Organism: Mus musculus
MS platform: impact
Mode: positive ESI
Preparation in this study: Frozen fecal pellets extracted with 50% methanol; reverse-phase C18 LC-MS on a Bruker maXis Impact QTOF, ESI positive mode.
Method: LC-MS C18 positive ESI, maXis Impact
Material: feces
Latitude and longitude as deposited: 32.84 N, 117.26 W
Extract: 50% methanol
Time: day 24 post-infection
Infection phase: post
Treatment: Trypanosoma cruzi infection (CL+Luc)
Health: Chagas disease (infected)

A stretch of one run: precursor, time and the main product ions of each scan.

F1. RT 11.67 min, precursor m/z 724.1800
- +++ over 33%: 117.096 175.137 380.248 389.252 409.269 438.290 447.293 467.311 496.331 505.336 525.353 563.376 621.419 679.458

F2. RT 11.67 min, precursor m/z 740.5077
- +++ over 33%: 740.508
- + up to 8%: 409.270 431.282 438.290 447.294 460.303 467.309 489.323 496.331 518.345 665.446 679.462 723.486 737.501

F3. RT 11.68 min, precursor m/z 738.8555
- +++ over 33%: 117.095 175.137 409.270 431.281 438.292 447.293 460.304 467.312 489.324 496.331 563.378 665.442 679.462 723.486

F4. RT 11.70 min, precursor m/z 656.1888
- +++ over 33%: 656.189
- + up to 8%: 117.097 133.089 409.265 410.256 424.273 431.283 460.303 477.300 489.321 496.330 504.331 540.361 540.856

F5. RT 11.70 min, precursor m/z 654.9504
- +++ over 33%: 117.095 388.251 389.252 424.274 439.279 453.292 467.311 482.315 511.330 519.334 525.348 569.373 652.453 652.936

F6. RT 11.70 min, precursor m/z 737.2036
- +++ over 33%: 117.096 380.249 409.269 431.282 433.278 438.290 447.295 460.303 467.311 489.323 496.331 518.344 679.457 723.484

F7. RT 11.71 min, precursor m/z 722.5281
- +++ over 33%: 117.096 380.248 389.253 409.268 438.290 447.293 467.310 467.811 496.331 505.335 525.352 563.376 621.418 679.460

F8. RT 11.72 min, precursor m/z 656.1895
- +++ over 33%: 656.189
- + up to 8%: 409.267 424.276 447.277 453.293 467.309 482.322 489.320 496.329 504.331 540.356 562.369 577.369 584.385

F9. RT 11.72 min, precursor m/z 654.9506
- +++ over 33%: 117.095 431.279 438.292 482.318 504.327 511.333 518.342 525.349 526.344 540.349 548.359 554.368 652.441 652.688

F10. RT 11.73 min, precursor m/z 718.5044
- +++ over 33%: 117.096 175.136 380.249 389.254 409.270 438.289 447.295 467.310 496.330 505.334 525.350 563.377 621.416 679.460

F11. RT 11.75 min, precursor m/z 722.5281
- +++ over 33%: 117.096 380.248 389.252 409.269 438.289 447.293 467.309 467.812 496.330 505.334 525.351 563.376 621.418 679.459

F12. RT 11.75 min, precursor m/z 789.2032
- +++ over 33%: 789.205
- + up to 8%: 117.096 417.264 438.289 446.286 447.292 475.308 504.329 505.333 533.348 562.370 725.829 740.173 740.504

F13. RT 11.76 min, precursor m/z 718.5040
- +++ over 33%: 117.096 175.137 380.247 389.252 409.268 438.290 447.293 467.310 496.330 505.334 525.350 563.377 621.417 679.458

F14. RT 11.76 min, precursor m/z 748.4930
- +++ over 33%: 725.497 725.831 726.166 726.500 745.178
- ++ 8 to 33%: 726.836 744.841 745.513 745.846
- + up to 8%: 727.167 746.184

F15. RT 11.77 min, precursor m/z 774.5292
- +++ over 33%: 774.529
- ++ 8 to 33%: 725.497 725.831
- + up to 8%: 117.095 395.254 424.275 438.289 453.292 467.311 482.316 511.335 679.459 726.163 737.497

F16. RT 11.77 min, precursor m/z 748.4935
- +++ over 33%: 725.497 725.831 726.165 726.501 745.177
- ++ 8 to 33%: 726.836 744.841 745.509 745.848
- + up to 8%: 727.165 746.179

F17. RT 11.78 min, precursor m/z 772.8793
- +++ over 33%: 117.096 447.292 453.296 467.310 709.470 725.498 725.832 726.163 737.499
- ++ 8 to 33%: 175.137 395.254 511.333 525.351 679.460

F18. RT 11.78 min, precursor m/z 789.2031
- +++ over 33%: 789.205
- + up to 8%: 117.096 157.126 409.266 417.262 438.287 446.286 447.293 467.307 475.306 496.328 504.326 562.370 621.415

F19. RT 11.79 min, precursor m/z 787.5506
- +++ over 33%: 117.096 388.246 409.268 438.289 446.287 447.291 467.307 475.308 504.326 505.333 533.348 562.365 737.493 753.490

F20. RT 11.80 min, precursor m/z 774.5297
- +++ over 33%: 774.530
- ++ 8 to 33%: 725.496 725.832
- + up to 8%: 117.096 395.251 409.269 424.273 438.288 447.291 453.294 467.309 482.316 511.336 726.164

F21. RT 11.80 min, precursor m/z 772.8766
- +++ over 33%: 117.096 157.127 175.137 409.272 438.291 453.297 467.311 482.318 496.331 505.335 725.492 725.832 726.166 767.512

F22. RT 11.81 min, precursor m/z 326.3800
- +++ over 33%: 326.380
- ++ 8 to 33%: 90.981 186.225
- + up to 8%: 158.968 187.227

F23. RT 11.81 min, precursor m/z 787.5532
- +++ over 33%: 117.096 157.124 175.137 409.268 438.287 446.284 447.292 467.310 475.304 504.326 505.331 621.422 725.830 737.492

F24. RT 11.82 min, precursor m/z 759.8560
- +++ over 33%: 759.853
- ++ 8 to 33%: 740.169 740.508
- + up to 8%: 402.261 431.281 438.288 447.293 460.303 467.310 489.324 496.332 679.457 737.501 740.840

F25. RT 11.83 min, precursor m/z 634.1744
- +++ over 33%: 634.176
- ++ 8 to 33%: 158.969 226.953 631.402
- + up to 8%: 402.262 409.264 467.309 489.323 496.332 547.364 569.383 577.377 609.374 632.402

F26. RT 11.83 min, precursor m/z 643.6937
- +++ over 33%: 380.246 409.270 431.277 490.317 496.330 512.322 518.336 525.353 525.856 554.375 605.401 640.408 640.915 641.925

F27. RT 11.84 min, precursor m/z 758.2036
- +++ over 33%: 117.095 373.239 409.267 431.279 438.290 467.310 489.320 496.332 505.336 740.175 740.509 754.841 755.181 755.520

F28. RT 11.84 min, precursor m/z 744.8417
- +++ over 33%: 725.498 725.831 726.165 744.842
- ++ 8 to 33%: 380.249 409.268 438.290 447.292 467.310 496.332 726.500 726.834 741.173 741.509

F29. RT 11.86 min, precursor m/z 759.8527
- +++ over 33%: 759.854
- + up to 8%: 409.267 431.278 433.277 438.289 447.292 460.301 489.322 496.330 505.332 723.485 737.501 740.170 740.508

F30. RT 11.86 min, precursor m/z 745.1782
- +++ over 33%: 725.496 725.830 745.179
- ++ 8 to 33%: 438.288 467.309 726.163 726.504
- + up to 8%: 380.246 409.268 447.292 496.332 525.349 621.415 737.501
